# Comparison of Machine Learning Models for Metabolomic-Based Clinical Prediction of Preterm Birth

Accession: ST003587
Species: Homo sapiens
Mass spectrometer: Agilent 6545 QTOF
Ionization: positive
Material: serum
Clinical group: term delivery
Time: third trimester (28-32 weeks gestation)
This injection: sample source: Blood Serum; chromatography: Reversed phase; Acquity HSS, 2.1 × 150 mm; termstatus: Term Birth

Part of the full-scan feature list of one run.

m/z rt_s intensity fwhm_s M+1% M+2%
467.309 749 7.8e2 5 - -
511.335 750 3.3e3 5 27 -
515.368 750 2.8e3 4 31 -
461.322 750 2.8e3 3 22 -
491.369 750 2.3e3 4 28 -
533.378 750 1.9e3 5 34 -
579.359 750 1.7e3 3 26 -
90.976 750 1.7e3 4 - -
517.384 750 1.6e3 7 30 -
581.376 750 1.5e3 4 35 -
475.337 750 1.4e3 3 29 -
529.346 750 1.2e3 5 31 -
341.159 750 1.0e3 8 - -
483.304 750 9.2e2 3 - -
555.361 750 8.5e2 5 - -
353.264 750 8.3e2 3 - -
354.298 750 8.0e2 5 - -
393.197 750 7.8e2 4 - -
425.135 750 7.7e2 3 - -
437.192 750 1.8e3 9 26 -
633.468 750 1.7e3 4 37 -
507.302 750 1.5e3 4 28 -
583.393 750 1.4e3 5 32 -
325.210 750 1.0e3 3 - -
281.247 750 1.9e3 5 19 -
563.424 750 1.4e3 4 33 -
539.367 750 1.2e3 5 40 -
530.440 750 1.1e3 3 34 -
537.350 750 1.0e3 4 29 -
405.153 751 1.9e3 8 21 35
541.384 751 1.3e3 6 44 -
499.335 751 9.1e2 7 32 -
553.344 751 2.2e3 3 25 -
640.343 751 1.6e3 3 35 -
635.483 751 2.6e3 3 30 -
465.350 752 9.3e2 7 - -
577.369 753 1.2e3 4 37 -
381.203 753 1.2e3 5 26 43
510.413 754 1.0e3 4 36 -
477.353 755 2.6e3 3 26 -
